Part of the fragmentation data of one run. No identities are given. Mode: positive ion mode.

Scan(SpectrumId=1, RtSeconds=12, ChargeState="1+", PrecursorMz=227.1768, mz=[100.112, 117.138, 209.164, 227.175], ab=[61, 2, 42, 100])

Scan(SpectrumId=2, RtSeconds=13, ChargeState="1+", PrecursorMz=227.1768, mz=[83.085, 100.112, 117.138, 209.164, 227.175], ab=[1, 61, 2, 45, 100])

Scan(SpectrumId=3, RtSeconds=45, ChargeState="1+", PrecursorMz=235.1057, mz=[111.053, 113.963, 131.974, 151.039, 154.990, 175.111, 193.121, 207.053, 211.931, 217.085, 217.158, 224.928, 235.106], ab=[17, 9, 16, 48, 1, 1, 1, 1, 3, 1, 1, 1, 100])

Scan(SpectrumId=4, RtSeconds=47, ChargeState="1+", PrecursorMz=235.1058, mz=[111.053, 113.963, 131.974, 151.039, 179.106, 189.126, 217.121, 217.158, 235.106], ab=[15, 5, 8, 46, 1, 1, 2, 1, 100])

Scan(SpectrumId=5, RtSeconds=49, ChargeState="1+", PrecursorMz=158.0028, mz=[97.007, 102.091, 106.992, 125.002, 130.008, 143.013, 148.018, 158.002], ab=[17, 3, 18, 100, 3, 2, 5, 7])

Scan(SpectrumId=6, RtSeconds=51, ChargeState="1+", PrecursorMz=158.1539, mz=[97.007, 106.992, 125.002, 130.008, 143.013, 148.018, 158.154], ab=[20, 17, 100, 3, 2, 4, 34])

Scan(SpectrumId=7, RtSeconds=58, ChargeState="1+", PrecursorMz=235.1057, mz=[89.986, 111.053, 113.963, 119.086, 131.974, 151.039, 163.027, 179.106, 181.039, 189.043, 207.054, 217.096, 217.159, 225.064, 235.106], ab=[1, 15, 1, 1, 3, 45, 2, 1, 3, 1, 15, 1, 1, 3, 100])

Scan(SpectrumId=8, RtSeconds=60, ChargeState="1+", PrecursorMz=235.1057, mz=[111.053, 113.964, 131.974, 151.039, 175.150, 181.039, 207.031, 207.053, 217.014, 217.122, 225.065, 235.106], ab=[15, 1, 3, 42, 1, 2, 1, 13, 1, 1, 1, 100])

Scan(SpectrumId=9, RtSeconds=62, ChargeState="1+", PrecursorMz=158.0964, mz=[97.007, 106.992, 125.002, 130.007, 134.972, 143.013, 148.018, 158.096], ab=[10, 10, 55, 2, 1, 1, 3, 100])

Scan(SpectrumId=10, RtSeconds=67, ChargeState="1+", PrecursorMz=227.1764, mz=[100.112, 117.139, 209.165, 227.175], ab=[68, 2, 44, 100])

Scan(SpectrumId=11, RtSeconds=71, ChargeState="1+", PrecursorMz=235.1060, mz=[111.053, 131.974, 151.039, 161.095, 179.106, 217.012, 217.096, 235.106], ab=[16, 2, 44, 1, 1, 1, 1, 100])

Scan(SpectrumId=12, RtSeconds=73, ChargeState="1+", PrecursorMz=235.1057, mz=[111.053, 113.964, 131.974, 151.039, 175.148, 179.106, 189.163, 193.086, 217.014, 217.097, 235.106], ab=[15, 1, 2, 43, 1, 1, 1, 1, 1, 1, 100])

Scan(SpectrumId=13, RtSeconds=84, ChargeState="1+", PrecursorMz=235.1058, mz=[111.053, 113.964, 131.974, 151.039, 207.101, 217.013, 217.098, 235.106], ab=[16, 1, 1, 45, 1, 3, 1, 100])

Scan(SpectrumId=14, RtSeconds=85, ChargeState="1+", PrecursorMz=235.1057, mz=[111.053, 113.963, 131.974, 148.989, 151.039, 161.060, 189.054, 193.050, 207.031, 217.014, 217.098, 235.106], ab=[16, 1, 2, 1, 43, 1, 1, 1, 1, 2, 1, 100])

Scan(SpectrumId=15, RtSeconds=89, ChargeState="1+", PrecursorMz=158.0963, mz=[97.007, 106.991, 112.075, 125.002, 130.008, 134.972, 140.070, 143.012, 148.018, 158.096], ab=[6, 6, 1, 33, 1, 1, 1, 1, 2, 100])

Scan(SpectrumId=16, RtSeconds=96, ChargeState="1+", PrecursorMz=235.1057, mz=[111.053, 113.963, 131.974, 136.075, 148.989, 151.039, 189.018, 205.016, 207.030, 217.013, 217.097, 217.159, 235.106], ab=[16, 1, 1, 1, 4, 46, 1, 1, 5, 3, 1, 1, 100])

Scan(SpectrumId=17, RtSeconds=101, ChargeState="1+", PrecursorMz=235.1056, mz=[111.053, 113.963, 130.979, 131.974, 148.989, 151.039, 175.112, 175.149, 179.071, 189.091, 205.015, 207.031, 217.013, 217.051, 217.098, 217.123, 217.159, 235.106], ab=[16, 1, 1, 1, 5, 46, 1, 1, 1, 1, 4, 11, 4, 1, 1, 1, 1, 100])

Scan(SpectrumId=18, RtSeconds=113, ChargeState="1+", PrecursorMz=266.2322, mz=[66.988, 102.127, 220.095, 242.996, 248.055, 248.091, 248.127, 248.162, 261.004], ab=[20, 40, 18, 74, 31, 65, 100, 38, 45])

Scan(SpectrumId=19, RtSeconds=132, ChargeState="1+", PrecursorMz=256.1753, mz=[72.904, 110.059, 119.075, 125.051, 150.066, 154.087, 164.213, 167.085, 181.234, 190.999, 228.062, 233.010, 238.075, 238.107, 238.145, 238.179], ab=[48, 44, 41, 44, 42, 39, 40, 100, 53, 89, 39, 76, 49, 76, 97, 63])

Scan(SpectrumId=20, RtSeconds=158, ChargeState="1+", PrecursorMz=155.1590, mz=[91.054, 92.060, 109.064, 121.098, 131.974, 155.159], ab=[17, 29, 3, 77, 2, 100])

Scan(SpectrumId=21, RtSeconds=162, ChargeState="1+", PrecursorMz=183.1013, mz=[95.085, 99.044, 105.033, 109.065, 109.101, 119.085, 123.080, 125.059, 127.075, 137.059, 137.096, 141.091, 147.080, 155.106, 155.974, 165.054, 165.090, 183.103], ab=[8, 34, 4, 4, 4, 5, 25, 10, 12, 6, 19, 7, 5, 22, 4, 10, 35, 100])

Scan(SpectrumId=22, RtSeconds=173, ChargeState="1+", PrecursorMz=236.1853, mz=[63.959, 109.038, 111.054, 122.060, 130.065, 152.042, 190.085, 194.118, 197.845, 204.101, 204.139, 208.096, 218.046, 218.079, 218.116, 218.153, 222.076], ab=[7, 9, 9, 12, 19, 39, 100, 8, 8, 7, 16, 12, 24, 53, 50, 78, 8])

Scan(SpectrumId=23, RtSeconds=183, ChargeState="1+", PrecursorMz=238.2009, mz=[124.075, 134.059, 138.126, 143.172, 152.070, 165.136, 178.049, 178.085, 196.132, 206.079, 206.116, 206.152, 210.111, 220.060, 220.095, 220.132, 220.169, 224.017], ab=[15, 13, 22, 12, 15, 11, 16, 26, 19, 22, 19, 24, 21, 31, 45, 87, 100, 21])

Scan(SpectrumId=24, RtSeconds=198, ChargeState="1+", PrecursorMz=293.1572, mz=[105.033, 171.121, 172.124, 275.147, 293.157], ab=[3, 83, 4, 5, 100])

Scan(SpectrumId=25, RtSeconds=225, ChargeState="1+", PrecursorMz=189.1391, mz=[147.080, 161.060, 161.096, 171.080, 171.117, 189.138], ab=[1, 2, 2, 1, 1, 100])

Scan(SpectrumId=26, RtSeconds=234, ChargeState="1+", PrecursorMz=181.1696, mz=[181.063, 181.075, 181.089, 181.169], ab=[3, 12, 12, 100])

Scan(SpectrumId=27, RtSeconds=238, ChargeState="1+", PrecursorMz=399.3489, mz=[182.190], ab=[100])

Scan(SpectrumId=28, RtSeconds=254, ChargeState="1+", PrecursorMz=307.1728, mz=[185.136, 307.174], ab=[100, 95])

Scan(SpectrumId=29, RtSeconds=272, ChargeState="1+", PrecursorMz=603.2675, mz=[232.913, 245.069, 263.079, 268.085, 281.091, 415.163, 433.172], ab=[2, 22, 60, 3, 3, 100, 5])

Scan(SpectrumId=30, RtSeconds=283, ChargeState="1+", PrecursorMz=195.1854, mz=[121.101, 135.080, 135.117, 137.096, 149.096, 149.132, 153.091, 165.087, 167.106, 177.091, 177.127, 195.185], ab=[1, 1, 1, 1, 1, 1, 1, 1, 1, 2, 1, 100])

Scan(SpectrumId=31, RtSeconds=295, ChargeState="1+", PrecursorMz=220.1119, mz=[136.087, 160.076, 174.091, 178.086, 202.087, 202.121, 202.158, 220.112], ab=[1, 1, 1, 1, 1, 2, 2, 100])

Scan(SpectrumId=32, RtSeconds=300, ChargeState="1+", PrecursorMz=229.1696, mz=[109.101, 127.123, 158.996, 159.080, 173.096, 183.080, 187.075, 187.111, 201.055, 201.091, 201.126, 211.073, 211.112, 229.169], ab=[1, 1, 1, 1, 1, 1, 1, 1, 1, 2, 1, 1, 1, 100])

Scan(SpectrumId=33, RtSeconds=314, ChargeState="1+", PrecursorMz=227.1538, mz=[100.112, 117.138, 123.080, 125.095, 149.071, 149.096, 167.105, 171.081, 181.122, 185.095, 191.107, 199.075, 199.111, 209.059, 209.095, 209.116, 209.165, 227.154], ab=[15, 1, 1, 1, 2, 1, 1, 1, 1, 1, 1, 2, 2, 1, 1, 2, 10, 100])

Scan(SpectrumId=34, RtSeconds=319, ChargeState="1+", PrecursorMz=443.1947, mz=[241.073, 259.049, 259.085, 277.058, 277.095, 282.100, 295.069, 295.104, 300.111, 443.195], ab=[4, 2, 34, 8, 100, 3, 6, 5, 5, 13])

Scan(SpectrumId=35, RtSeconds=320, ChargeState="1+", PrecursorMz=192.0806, mz=[146.103, 152.053, 160.075, 164.078, 164.106, 169.064, 174.100, 192.081], ab=[1, 1, 3, 1, 1, 22, 1, 100])

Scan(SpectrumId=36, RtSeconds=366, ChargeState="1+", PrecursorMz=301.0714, mz=[83.085, 111.080, 157.086, 175.096, 258.029, 260.045, 264.040, 278.056, 282.050, 283.096, 287.056, 296.067, 301.069], ab=[2, 4, 2, 8, 3, 3, 50, 100, 14, 2, 3, 6, 6])

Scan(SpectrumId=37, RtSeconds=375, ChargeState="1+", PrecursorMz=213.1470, mz=[185.059, 185.096, 213.147], ab=[1, 1, 100])

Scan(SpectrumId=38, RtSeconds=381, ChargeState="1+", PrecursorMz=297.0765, mz=[171.993, 186.008, 190.003, 200.024, 204.019, 218.034, 226.039, 256.049, 269.080, 269.117, 274.061, 279.102, 279.159, 292.071, 297.076], ab=[2, 4, 7, 5, 4, 7, 4, 5, 3, 2, 100, 4, 3, 14, 24])

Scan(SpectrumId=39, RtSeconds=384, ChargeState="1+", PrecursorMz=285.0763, mz=[95.085, 168.034, 187.987, 190.003, 212.025, 230.034, 244.049, 262.061, 267.065, 267.101, 280.071], ab=[2, 9, 3, 3, 2, 7, 5, 100, 2, 2, 11])

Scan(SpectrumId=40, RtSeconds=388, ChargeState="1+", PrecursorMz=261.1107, mz=[201.091, 215.107, 229.085, 243.101, 243.137, 261.109], ab=[1, 1, 1, 1, 1, 100])

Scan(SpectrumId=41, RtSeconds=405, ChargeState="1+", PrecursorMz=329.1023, mz=[232.050, 288.077, 289.074, 306.087, 307.088, 324.097, 325.099, 329.103], ab=[5, 14, 6, 100, 7, 64, 4, 11])

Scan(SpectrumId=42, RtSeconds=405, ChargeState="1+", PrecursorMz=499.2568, mz=[269.104, 287.079, 287.116, 303.088, 305.092, 305.126, 310.132, 323.099, 323.137, 328.142, 499.257], ab=[4, 2, 22, 2, 3, 100, 3, 3, 7, 8, 11])

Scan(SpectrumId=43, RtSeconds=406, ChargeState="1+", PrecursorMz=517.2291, mz=[185.010, 199.028, 203.021, 213.041, 217.038, 227.022, 231.052, 255.121, 269.069, 277.142, 287.078, 305.088, 310.097, 323.099, 328.106, 346.116, 499.215, 517.225], ab=[9, 5, 12, 9, 5, 5, 12, 4, 4, 3, 100, 86, 4, 83, 10, 4, 9, 16])

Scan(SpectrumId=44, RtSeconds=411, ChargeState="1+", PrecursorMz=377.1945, mz=[107.085, 135.080, 163.074, 167.069, 192.139, 207.099, 233.115, 261.148, 271.169, 299.163, 301.142, 313.180, 317.173, 331.190, 341.175, 359.183, 359.220, 377.192], ab=[2, 1, 2, 2, 2, 2, 1, 2, 3, 2, 3, 3, 3, 3, 3, 3, 2, 100])

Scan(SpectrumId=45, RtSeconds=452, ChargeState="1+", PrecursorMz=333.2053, mz=[107.085, 159.116, 173.132, 189.163, 199.147, 201.163, 217.158, 219.136, 241.194, 259.205, 263.163, 269.189, 287.199, 305.106, 310.060, 315.195, 328.071, 333.203], ab=[7, 4, 46, 11, 3, 3, 5, 5, 14, 13, 5, 7, 34, 3, 10, 10, 3, 100])

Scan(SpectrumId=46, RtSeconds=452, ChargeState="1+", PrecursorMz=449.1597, mz=[201.163, 243.210, 277.139, 298.112, 300.127, 312.091, 330.101, 344.118, 347.103, 348.112, 362.124, 364.144, 376.107, 394.103, 405.168, 426.143, 431.150, 449.162], ab=[7, 100, 12, 20, 14, 7, 14, 8, 33, 12, 5, 9, 46, 22, 7, 30, 6, 12])

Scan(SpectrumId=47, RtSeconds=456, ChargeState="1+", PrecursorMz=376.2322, mz=[97.026, 113.059, 135.080, 137.097, 138.064, 139.072, 141.089, 150.888, 153.091, 155.068, 167.107, 172.070, 197.114, 213.109, 248.045, 254.093, 271.149, 353.144], ab=[16, 48, 2, 3, 4, 40, 3, 2, 2, 52, 3, 23, 23, 100, 3, 3, 8, 2])

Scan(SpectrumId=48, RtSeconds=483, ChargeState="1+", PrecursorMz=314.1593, mz=[50.048, 55.984, 59.033, 103.996, 109.035, 157.075, 162.967, 164.974, 212.033, 219.136, 230.045, 242.867, 282.188, 286.119, 286.189, 290.014, 291.094, 296.166], ab=[27, 27, 28, 27, 33, 30, 37, 32, 85, 36, 34, 34, 100, 52, 33, 59, 47, 66])

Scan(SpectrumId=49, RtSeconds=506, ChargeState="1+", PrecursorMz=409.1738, mz=[59.049, 109.100, 123.041, 123.080, 137.095, 181.083, 193.082, 195.062, 205.120, 209.114, 210.085, 237.108, 237.145, 251.124, 293.135, 293.171, 349.196, 409.177], ab=[1, 1, 1, 1, 1, 1, 1, 2, 1, 1, 1, 3, 1, 2, 1, 1, 1, 100])

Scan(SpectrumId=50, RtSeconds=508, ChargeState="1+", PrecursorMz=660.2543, mz=[101.059, 157.881, 213.111, 227.127, 228.130, 264.040, 282.051, 287.054, 302.055, 320.066, 366.031, 388.175, 416.123, 435.918, 471.148, 472.150, 490.164, 591.864], ab=[3, 3, 4, 100, 5, 24, 11, 5, 12, 20, 3, 3, 41, 2, 6, 34, 8, 2])

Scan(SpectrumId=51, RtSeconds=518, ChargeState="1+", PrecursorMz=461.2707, mz=[376.167, 377.175, 378.180, 461.267], ab=[18, 100, 2, 75])

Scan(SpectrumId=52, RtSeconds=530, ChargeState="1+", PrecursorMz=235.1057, mz=[111.054, 151.039, 152.042, 235.106], ab=[21, 55, 2, 100])

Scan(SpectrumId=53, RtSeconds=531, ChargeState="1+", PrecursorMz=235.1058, mz=[111.053, 151.039, 152.042, 235.106], ab=[17, 47, 1, 100])

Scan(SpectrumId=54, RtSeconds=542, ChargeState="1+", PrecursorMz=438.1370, mz=[233.073, 274.112, 275.121, 335.169, 392.104, 397.109, 410.116, 415.121, 433.132, 438.139], ab=[2, 2, 3, 6, 8, 9, 34, 100, 98, 19])

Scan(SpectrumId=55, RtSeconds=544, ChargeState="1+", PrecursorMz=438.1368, mz=[233.072, 234.086, 247.092, 274.113, 275.121, 313.030, 327.045, 335.171, 354.069, 374.092, 382.085, 392.104, 397.109, 410.116, 415.121, 433.132, 438.138], ab=[7, 4, 2, 4, 7, 3, 5, 4, 5, 2, 2, 11, 9, 65, 100, 93, 22])

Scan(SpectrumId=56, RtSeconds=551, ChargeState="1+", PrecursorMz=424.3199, mz=[59.049, 65.968, 74.880, 89.059, 93.070, 103.027, 107.085, 154.121, 172.132, 194.815, 298.840, 333.152, 335.182, 335.316, 340.156, 379.223, 407.997, 424.320], ab=[2, 2, 2, 2, 3, 2, 4, 4, 3, 2, 2, 2, 4, 2, 2, 2, 3, 100])

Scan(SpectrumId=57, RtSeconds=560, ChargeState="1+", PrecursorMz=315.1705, mz=[114.961, 147.080, 153.102, 154.108, 170.086, 181.087, 186.165, 187.112, 269.190, 283.115, 297.184, 297.334, 315.170], ab=[3, 2, 3, 34, 67, 2, 3, 7, 4, 2, 2, 7, 100])

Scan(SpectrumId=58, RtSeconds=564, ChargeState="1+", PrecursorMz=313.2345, mz=[296.331, 313.235], ab=[1, 100])

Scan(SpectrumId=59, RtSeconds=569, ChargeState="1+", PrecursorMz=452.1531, mz=[261.107, 288.127, 289.136, 341.061, 349.188, 368.084, 406.122, 411.127, 424.132, 429.137, 447.148, 452.156], ab=[3, 4, 8, 3, 6, 3, 9, 10, 42, 83, 100, 19])

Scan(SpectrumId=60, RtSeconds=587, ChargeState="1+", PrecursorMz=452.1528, mz=[85.101, 89.059, 95.086, 133.086, 205.042, 219.059, 239.148, 289.138, 298.008, 299.017, 344.049, 358.063, 368.082, 382.084, 406.121, 424.132, 429.136, 447.150], ab=[3, 7, 5, 10, 6, 6, 8, 5, 6, 3, 3, 7, 5, 7, 21, 100, 9, 10])

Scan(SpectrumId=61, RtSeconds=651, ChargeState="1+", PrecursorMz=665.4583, mz=[198.912, 409.183, 439.201, 440.205, 441.209, 477.314, 491.333, 495.264, 496.268, 497.271, 505.347, 551.326, 552.328, 553.334, 609.391], ab=[3, 6, 4, 19, 17, 3, 5, 13, 68, 100, 3, 3, 20, 40, 7])

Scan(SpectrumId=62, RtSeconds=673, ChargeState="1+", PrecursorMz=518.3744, mz=[517.370, 517.447, 518.371, 518.453], ab=[100, 11, 48, 4])

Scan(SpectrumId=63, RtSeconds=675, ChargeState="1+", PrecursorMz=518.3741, mz=[64.016, 89.059, 153.137, 228.131, 245.295, 270.167, 331.139, 361.192, 417.255, 473.315, 501.839, 507.716, 518.372], ab=[2, 3, 3, 4, 3, 3, 2, 38, 31, 11, 3, 3, 100])

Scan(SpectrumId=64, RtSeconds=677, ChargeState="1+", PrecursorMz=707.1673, mz=[85.893, 106.127, 196.247, 200.214, 226.000, 264.761, 283.263, 707.171], ab=[8, 8, 10, 8, 8, 9, 10, 100])

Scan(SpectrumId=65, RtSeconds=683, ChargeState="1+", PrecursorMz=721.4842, mz=[50.988, 73.972, 85.937, 102.992, 139.893, 152.915, 156.932, 173.947, 211.093, 241.140, 255.118, 397.274, 437.211, 533.380, 552.981, 606.000, 721.488], ab=[6, 8, 7, 8, 8, 8, 7, 7, 20, 7, 8, 17, 18, 38, 7, 7, 100])

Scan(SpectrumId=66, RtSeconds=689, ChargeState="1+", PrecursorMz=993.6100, mz=[115.121, 129.054, 201.111, 313.237, 316.791, 401.213, 481.275, 482.277, 506.704, 535.321, 536.322, 681.377, 682.373, 735.423, 736.420, 881.465, 882.465, 993.607], ab=[1, 2, 4, 10, 2, 3, 17, 4, 2, 16, 3, 9, 3, 6, 2, 4, 2, 100])

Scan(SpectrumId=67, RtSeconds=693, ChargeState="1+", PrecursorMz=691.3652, mz=[58.043, 95.930, 111.006, 132.825, 219.822, 229.141, 251.941, 311.295, 312.297, 334.212, 353.691, 364.132, 408.872, 469.779, 514.242, 571.414, 669.996, 691.365], ab=[1, 1, 1, 1, 1, 1, 1, 4, 2, 1, 1, 1, 1, 1, 1, 4, 1, 100])

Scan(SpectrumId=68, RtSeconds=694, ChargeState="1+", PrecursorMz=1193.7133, mz=[100.999, 166.954, 172.917, 201.112, 284.774, 299.939, 313.238, 401.220, 481.275, 535.320, 535.981, 600.798, 681.373, 682.378, 735.412, 881.467, 1025.277, 1193.714], ab=[5, 5, 5, 6, 5, 6, 16, 9, 15, 14, 5, 6, 19, 6, 14, 5, 5, 100])

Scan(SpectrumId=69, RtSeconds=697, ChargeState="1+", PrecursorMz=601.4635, mz=[63.088, 72.044, 73.984, 74.096, 83.901, 89.060, 119.076, 133.086, 137.133, 148.819, 226.141, 229.002, 237.923, 247.012, 488.658, 499.327, 513.457, 601.469], ab=[5, 5, 4, 5, 5, 11, 5, 6, 5, 6, 6, 13, 6, 11, 6, 5, 5, 100])

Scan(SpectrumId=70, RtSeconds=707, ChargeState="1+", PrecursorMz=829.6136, mz=[52.029, 54.079, 102.020, 161.185, 195.098, 229.143, 321.238, 365.242, 503.071, 531.363, 532.030, 657.500, 829.625], ab=[5, 6, 7, 7, 13, 11, 15, 8, 7, 100, 7, 25, 62])

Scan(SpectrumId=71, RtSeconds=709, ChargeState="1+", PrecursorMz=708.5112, mz=[71.964, 139.962, 140.845, 244.970, 256.830, 268.741, 287.004, 303.667, 439.199, 495.266, 496.230, 513.235, 522.206, 523.553, 538.237, 551.329, 607.391, 636.049], ab=[3, 4, 3, 4, 4, 3, 3, 3, 8, 100, 3, 6, 4, 4, 3, 97, 39, 4])

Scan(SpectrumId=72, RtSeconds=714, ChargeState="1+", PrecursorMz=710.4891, mz=[163.111, 195.947, 199.169, 276.268, 393.262, 439.202, 479.232, 495.264, 496.271, 497.242, 535.295, 551.320, 553.304, 591.358, 609.375, 647.420], ab=[5, 4, 6, 11, 3, 6, 25, 11, 4, 33, 70, 3, 37, 100, 12, 79])

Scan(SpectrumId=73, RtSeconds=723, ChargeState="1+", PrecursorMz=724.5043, mz=[136.070, 140.830, 171.803, 182.839, 184.871, 213.231, 460.067, 493.249, 495.261, 511.255, 549.311, 551.321, 567.325, 605.372, 623.376, 639.460, 640.499, 661.437], ab=[6, 6, 6, 6, 6, 6, 6, 24, 13, 5, 93, 11, 9, 100, 11, 6, 5, 43])

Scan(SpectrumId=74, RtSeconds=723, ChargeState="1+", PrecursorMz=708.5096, mz=[56.046, 75.089, 81.100, 89.076, 127.124, 130.091, 139.063, 168.992, 179.904, 227.199, 283.307, 439.202, 495.264, 551.327, 561.406, 596.020, 607.390, 663.440], ab=[3, 3, 3, 3, 3, 4, 3, 3, 4, 4, 3, 12, 89, 100, 3, 3, 33, 7])

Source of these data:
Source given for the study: environmental samples
Mass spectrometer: LTQ Orbitrap Elite
This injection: material: sea spray aerosol on filter
Dataset: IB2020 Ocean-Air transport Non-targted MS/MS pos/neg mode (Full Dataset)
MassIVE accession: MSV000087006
